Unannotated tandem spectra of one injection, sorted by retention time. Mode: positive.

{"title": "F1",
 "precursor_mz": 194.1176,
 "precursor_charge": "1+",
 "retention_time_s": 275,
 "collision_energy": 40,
 "ions": [[58.0659, 20], [71.0265, 3], [107.0492, 18], [134.0961, 7], [135.0439, 92], [148.1117, 6], [176.1065, 7], [194.1172, 100]]}

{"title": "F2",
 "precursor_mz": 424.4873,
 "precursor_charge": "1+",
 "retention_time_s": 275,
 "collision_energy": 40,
 "ions": [[57.0706, 6], [71.0862, 2], [85.0286, 2], [88.1125, 5], [89.0602, 3], [102.1285, 2], [200.1843, 2], [228.2677, 6], [239.1486, 4], [385.1979, 2], [424.4860, 100]]}

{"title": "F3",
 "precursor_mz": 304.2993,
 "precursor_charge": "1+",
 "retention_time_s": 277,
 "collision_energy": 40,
 "ions": [[58.0659, 25], [60.0814, 3], [87.0786, 2], [91.0547, 86], [113.0600, 3], [119.0857, 3], [212.2368, 21], [304.2987, 100]]}

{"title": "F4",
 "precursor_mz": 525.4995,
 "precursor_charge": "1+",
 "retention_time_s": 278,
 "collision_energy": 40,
 "ions": [[88.1126, 100]]}

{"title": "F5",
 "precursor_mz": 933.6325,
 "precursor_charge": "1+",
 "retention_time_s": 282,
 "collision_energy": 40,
 "ions": [[88.1125, 100], [96.5797, 2], [647.5076, 2]]}

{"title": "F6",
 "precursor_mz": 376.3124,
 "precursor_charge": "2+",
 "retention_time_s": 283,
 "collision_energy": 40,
 "ions": [[55.0551, 3], [57.0708, 17], [58.0661, 15], [59.0498, 3], [60.0815, 6], [62.0608, 5], [67.0549, 10], [69.0705, 4], [71.0861, 5], [81.0704, 23], [83.0859, 4], [84.0813, 17], [85.0654, 18], [88.1125, 5], [95.0860, 5], [99.0442, 4], [101.0237, 3], [102.0918, 29], [123.1169, 26], [140.1432, 8], [145.0491, 14], [162.0765, 3], [202.1070, 27], [302.1958, 6], [306.2523, 5], [311.2934, 42], [312.2974, 4], [324.2137, 3], [326.2678, 38], [326.7705, 8], [348.2819, 4], [368.3505, 26], [369.3566, 4], [376.3129, 100], [441.3307, 3], [611.5034, 4]]}

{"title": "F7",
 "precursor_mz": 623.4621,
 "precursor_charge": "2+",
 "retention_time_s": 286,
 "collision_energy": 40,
 "ions": [[91.0547, 62], [93.0705, 25], [95.0859, 55], [99.0448, 9], [102.0917, 51], [105.0701, 45], [109.1014, 23], [117.0702, 33], [119.0854, 21], [123.1171, 76], [131.0856, 17], [140.1432, 26], [143.0851, 12], [145.0494, 40], [145.1014, 11], [148.9221, 11], [151.6909, 10], [159.1169, 10], [175.7257, 10], [202.1066, 100], [212.1639, 11], [214.2274, 9], [228.1229, 11], [250.4151, 10], [258.1698, 19], [283.2622, 82], [284.1852, 28], [285.1824, 15], [312.7140, 29], [313.2728, 19], [340.3197, 72], [341.2440, 20], [414.0630, 10], [495.3418, 35], [635.9117, 10], [823.5789, 11]]}

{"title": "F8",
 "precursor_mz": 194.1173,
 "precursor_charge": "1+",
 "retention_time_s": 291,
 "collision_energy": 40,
 "ions": [[58.0660, 22], [66.9062, 3], [107.0491, 11], [133.0648, 4], [134.0965, 3], [135.0439, 87], [148.1121, 5], [176.1064, 8], [194.1171, 100]]}

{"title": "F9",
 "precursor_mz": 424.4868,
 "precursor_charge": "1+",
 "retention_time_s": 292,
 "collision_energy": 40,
 "ions": [[57.0705, 5], [71.0861, 3], [88.1123, 5], [89.0601, 4], [106.0007, 2], [133.0857, 3], [180.9899, 2], [228.2683, 6], [239.1495, 4], [242.1090, 2], [277.2043, 2], [424.4858, 100]]}

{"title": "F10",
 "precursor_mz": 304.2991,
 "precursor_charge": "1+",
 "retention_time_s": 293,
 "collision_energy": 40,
 "ions": [[58.0660, 29], [60.0814, 3], [91.0547, 82], [104.9233, 2], [119.0853, 4], [138.1013, 3], [177.8877, 2], [182.1336, 2], [212.2370, 19], [304.2987, 100]]}

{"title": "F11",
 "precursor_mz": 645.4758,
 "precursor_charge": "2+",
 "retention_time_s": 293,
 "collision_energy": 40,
 "ions": [[91.0547, 5], [93.0702, 5], [95.0858, 4], [102.0917, 63], [105.0702, 4], [109.1018, 2], [111.9386, 1], [123.1168, 16], [128.1068, 3], [131.0855, 2], [145.0491, 4], [202.1072, 9], [247.7618, 1], [283.2629, 18], [284.1851, 6], [285.1806, 3], [302.1968, 2], [324.2187, 2], [340.3202, 23], [341.3252, 2], [414.0497, 2], [489.4241, 2], [645.4769, 100], [868.5433, 4], [955.8241, 2], [1106.7719, 3]]}

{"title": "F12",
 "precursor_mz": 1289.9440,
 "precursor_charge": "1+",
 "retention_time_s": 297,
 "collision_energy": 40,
 "ions": [[95.0859, 1], [99.0446, 1], [102.0917, 35], [123.1169, 5], [128.1072, 3], [145.0495, 4], [166.1593, 1], [202.1071, 7], [228.1244, 1], [283.2622, 12], [284.1854, 1], [324.2180, 1], [340.3203, 13], [366.3357, 1], [385.2712, 2], [467.3510, 1], [623.5026, 2], [668.4467, 1], [705.5806, 1], [750.5305, 2], [906.6781, 2], [988.7560, 1], [1106.7748, 1], [1289.9421, 100]]}

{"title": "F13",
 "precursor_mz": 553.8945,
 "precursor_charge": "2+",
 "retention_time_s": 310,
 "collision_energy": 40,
 "ions": [[81.0705, 30], [84.0813, 38], [85.0676, 5], [95.0861, 5], [95.3577, 4], [99.0445, 20], [101.0235, 6], [102.0917, 45], [123.1171, 24], [128.1072, 4], [145.0492, 60], [145.5899, 4], [202.1070, 98], [228.1230, 7], [283.2623, 45], [340.3200, 43], [553.8928, 100], [685.3830, 7], [823.5980, 15]]}

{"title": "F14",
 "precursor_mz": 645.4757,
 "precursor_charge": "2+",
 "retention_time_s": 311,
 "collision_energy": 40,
 "ions": [[95.0858, 4], [99.0442, 4], [102.0918, 24], [114.5658, 2], [123.1168, 16], [126.0546, 2], [126.1404, 1], [128.1066, 3], [145.0489, 8], [166.1591, 3], [184.1700, 8], [202.1071, 16], [227.1386, 3], [245.1481, 2], [258.2448, 2], [283.2622, 22], [284.1852, 5], [285.1804, 7], [324.2165, 2], [340.3200, 23], [341.3233, 3], [485.2845, 2], [487.8763, 2], [494.8799, 5], [595.4294, 4], [645.4760, 100], [695.3730, 2], [696.3188, 2], [868.5463, 6], [1106.7767, 2]]}

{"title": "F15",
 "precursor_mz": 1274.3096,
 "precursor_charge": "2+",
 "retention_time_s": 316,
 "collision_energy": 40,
 "ions": [[181.0255, 2], [184.0732, 41], [185.0768, 1], [198.0891, 5], [297.9046, 2], [322.9220, 2], [338.1638, 2], [363.9847, 2], [364.9820, 2], [443.2543, 2], [502.3273, 19], [503.3354, 4], [550.3283, 31], [551.3348, 7], [647.5057, 4], [648.5082, 2], [830.5660, 4], [831.5703, 2], [844.5754, 2], [950.5565, 2], [951.0565, 5], [1011.4824, 1], [1070.5509, 4], [1071.5535, 3], [1110.1819, 3], [1133.6802, 7], [1134.1879, 12], [1167.7258, 4], [1215.7410, 2], [1274.3097, 100], [1901.0922, 2], [1997.2937, 5], [1998.2853, 9], [1999.2924, 1], [2045.2545, 3], [2046.2772, 3]]}

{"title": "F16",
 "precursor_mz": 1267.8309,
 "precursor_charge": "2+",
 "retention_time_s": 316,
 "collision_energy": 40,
 "ions": [[179.0468, 3], [184.0729, 9], [284.2342, 2], [563.8748, 3], [669.4842, 28], [670.4917, 8], [793.4744, 41], [794.4819, 13], [852.5464, 100], [853.5497, 41], [854.5441, 3], [1053.5758, 3], [1267.8195, 18], [1682.1176, 12], [1683.1229, 12], [1729.4906, 3]]}

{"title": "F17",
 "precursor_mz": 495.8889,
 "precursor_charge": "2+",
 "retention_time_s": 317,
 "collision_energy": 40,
 "ions": [[71.0866, 2], [81.0704, 29], [84.0813, 21], [89.0600, 3], [95.0860, 5], [98.9532, 2], [99.0443, 3], [102.0917, 31], [112.7617, 2], [123.1168, 26], [128.1072, 3], [140.1431, 14], [145.0494, 13], [151.3682, 2], [159.5156, 2], [159.5571, 2], [171.1248, 2], [202.1070, 29], [220.1024, 2], [228.1222, 3], [258.1687, 2], [311.2933, 23], [341.2426, 4], [368.3511, 23], [369.3536, 2], [394.5579, 2], [423.3179, 2], [495.8881, 100], [541.3508, 10], [542.3499, 2], [577.6606, 2], [851.6260, 3]]}

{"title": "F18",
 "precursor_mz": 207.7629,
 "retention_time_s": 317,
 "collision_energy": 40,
 "ions": [[74.9868, 47], [116.9049, 52], [149.0600, 100]]}

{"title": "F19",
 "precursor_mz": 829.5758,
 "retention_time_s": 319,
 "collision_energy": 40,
 "ions": [[147.0977, 24], [184.0733, 100], [195.8465, 29], [222.0107, 26], [230.2033, 30], [705.3677, 35], [819.2686, 31]]}

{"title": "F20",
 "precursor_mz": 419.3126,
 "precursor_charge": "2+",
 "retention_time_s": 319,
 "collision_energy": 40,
 "ions": [[62.0608, 3], [63.8634, 4], [67.0549, 6], [71.0862, 15], [81.0704, 35], [84.0815, 19], [85.1018, 9], [95.0860, 11], [99.0446, 19], [102.0917, 37], [108.3323, 3], [115.0394, 9], [119.1446, 4], [123.1168, 42], [127.8640, 3], [129.1565, 3], [132.1723, 3], [140.1435, 4], [145.0493, 9], [149.0231, 11], [159.0650, 27], [193.2970, 3], [202.1077, 17], [216.1226, 41], [240.0884, 4], [283.2623, 51], [312.2525, 38], [312.7540, 8], [340.3198, 32], [372.7845, 4], [402.4561, 4], [416.2285, 12], [419.3121, 100], [499.2837, 4], [540.4254, 7], [572.8189, 3]]}

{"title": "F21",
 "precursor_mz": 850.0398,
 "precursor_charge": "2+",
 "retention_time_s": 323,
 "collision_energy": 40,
 "ions": [[124.9999, 23], [163.0150, 9], [184.0731, 100], [198.9671, 6], [211.3795, 4], [319.1910, 5], [340.5442, 5], [367.1938, 10], [493.2684, 5], [502.3312, 33], [550.3300, 24], [551.3353, 11], [612.7348, 5], [621.4856, 28], [709.4279, 15], [709.9265, 10], [832.5776, 8], [850.0449, 32], [1148.7446, 10], [1149.7584, 9], [1196.7610, 8], [1197.7482, 6]]}

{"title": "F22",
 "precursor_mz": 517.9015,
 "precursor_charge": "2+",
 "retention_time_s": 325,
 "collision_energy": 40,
 "ions": [[79.0547, 2], [81.0705, 20], [84.0812, 21], [88.1124, 3], [95.0858, 3], [96.5880, 3], [102.0917, 100], [103.0947, 3], [123.1169, 24], [128.1070, 7], [145.0493, 7], [202.1069, 17], [284.1847, 3], [311.2936, 25], [312.2967, 2], [368.3516, 29], [369.3542, 3], [394.3691, 3], [517.9012, 95], [585.3694, 7], [851.6266, 7]]}

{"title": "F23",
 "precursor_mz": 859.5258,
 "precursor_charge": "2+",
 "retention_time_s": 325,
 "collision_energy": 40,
 "ions": [[124.9998, 38], [132.1921, 6], [136.9987, 6], [163.0147, 20], [184.0729, 63], [185.0759, 8], [212.1041, 10], [278.7246, 7], [331.7621, 7], [336.8857, 8], [382.0199, 7], [502.3289, 61], [503.3348, 21], [521.2286, 9], [550.3269, 100], [551.3333, 31], [633.8997, 8], [647.5114, 9], [648.5142, 11], [799.6791, 8], [887.4842, 10], [888.4945, 13], [1167.7327, 8], [1168.7241, 10], [1216.7235, 11]]}

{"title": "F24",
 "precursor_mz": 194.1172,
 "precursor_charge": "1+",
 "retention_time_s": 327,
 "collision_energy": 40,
 "ions": [[50.9362, 3], [58.0660, 21], [70.8999, 3], [79.0004, 2], [107.0492, 12], [135.0439, 74], [148.1116, 4], [149.0598, 6], [152.0699, 4], [176.1071, 6], [194.1172, 100]]}

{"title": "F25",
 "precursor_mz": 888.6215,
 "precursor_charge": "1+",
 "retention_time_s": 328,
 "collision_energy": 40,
 "ions": [[71.0737, 4], [86.0970, 31], [98.9846, 4], [104.1073, 2], [124.9999, 21], [184.0731, 100], [830.5667, 13]]}

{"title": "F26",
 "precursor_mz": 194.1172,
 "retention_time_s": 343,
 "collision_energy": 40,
 "ions": [[55.0743, 3], [58.0660, 20], [107.0490, 17], [135.0439, 83], [148.1120, 4], [149.0597, 5], [152.0696, 3], [194.1172, 100]]}

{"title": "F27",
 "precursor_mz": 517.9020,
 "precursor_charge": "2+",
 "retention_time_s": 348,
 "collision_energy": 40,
 "ions": [[79.0548, 3], [81.0705, 25], [84.0814, 34], [85.0652, 4], [88.1125, 4], [95.0858, 5], [99.0445, 2], [102.0916, 32], [102.1280, 2], [110.0969, 2], [123.1168, 23], [126.0556, 2], [128.1068, 4], [145.0494, 12], [166.1587, 2], [174.4215, 2], [184.1694, 8], [202.1071, 24], [227.1385, 4], [228.1226, 2], [245.1485, 2], [261.9599, 2], [284.1849, 8], [285.1806, 7], [311.2944, 27], [312.2988, 2], [324.2164, 3], [368.3521, 28], [369.3524, 2], [467.8568, 10], [485.2863, 3], [517.9013, 100], [546.7503, 2], [585.3744, 6], [756.3862, 2], [818.0931, 2]]}

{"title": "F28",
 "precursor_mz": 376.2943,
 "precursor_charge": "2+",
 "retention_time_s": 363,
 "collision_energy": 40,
 "ions": [[57.0706, 5], [58.0657, 10], [60.0814, 6], [62.9803, 3], [67.0549, 5], [69.0705, 3], [73.0291, 44], [81.0705, 37], [84.0813, 18], [88.1124, 7], [91.0550, 4], [95.0858, 9], [96.5811, 6], [99.0065, 3], [102.0916, 29], [123.1168, 44], [130.0862, 87], [156.1015, 6], [166.4232, 3], [209.3885, 3], [211.9996, 3], [226.9547, 3], [283.2626, 34], [284.2654, 5], [299.3032, 3], [299.8089, 3], [301.3227, 3], [330.1901, 8], [340.3197, 32], [376.2935, 100], [540.4225, 19]]}

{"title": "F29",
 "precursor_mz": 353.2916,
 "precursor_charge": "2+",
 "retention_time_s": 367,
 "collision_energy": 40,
 "ions": [[50.6464, 3], [57.0705, 5], [58.0660, 14], [58.4439, 3], [67.0550, 6], [69.0705, 4], [71.0864, 4], [76.4170, 3], [77.7676, 3], [81.0704, 10], [84.0814, 20], [84.1433, 3], [95.0858, 5], [99.0444, 6], [102.0916, 20], [123.1171, 12], [140.1430, 6], [145.0494, 23], [184.1331, 3], [186.8438, 3], [199.9620, 3], [202.1069, 46], [228.9413, 4], [238.4520, 3], [283.2630, 31], [312.2520, 100], [312.2878, 6], [312.7540, 23], [340.3205, 7], [341.2444, 4], [425.5336, 3], [478.3898, 3], [527.3060, 4]]}

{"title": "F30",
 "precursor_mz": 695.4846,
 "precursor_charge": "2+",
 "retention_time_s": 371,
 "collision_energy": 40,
 "ions": [[96.5813, 2], [99.0445, 4], [101.0236, 3], [102.0917, 22], [120.9319, 2], [123.1169, 14], [127.1784, 2], [145.0493, 29], [169.0854, 2], [202.1070, 52], [206.1156, 2], [228.1229, 3], [256.8981, 2], [277.1910, 3], [283.2622, 19], [284.1866, 4], [340.3197, 22], [485.2892, 2], [641.3188, 2], [695.4842, 100], [968.5592, 7], [995.2090, 3], [1106.7531, 5]]}

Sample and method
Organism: Mus musculus
MS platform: Thermo Q Exactive Plus Orbitrap
Study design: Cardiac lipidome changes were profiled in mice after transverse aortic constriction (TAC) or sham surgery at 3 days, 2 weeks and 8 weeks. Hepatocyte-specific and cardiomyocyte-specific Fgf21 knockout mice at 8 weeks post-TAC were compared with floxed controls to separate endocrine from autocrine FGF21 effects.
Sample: method: positive ion mode, reversed phase C18; treatment: sham surgery (control); time: 2 weeks post-surgery; genotype: Fgf21 floxed control (wild type); material: heart
Title: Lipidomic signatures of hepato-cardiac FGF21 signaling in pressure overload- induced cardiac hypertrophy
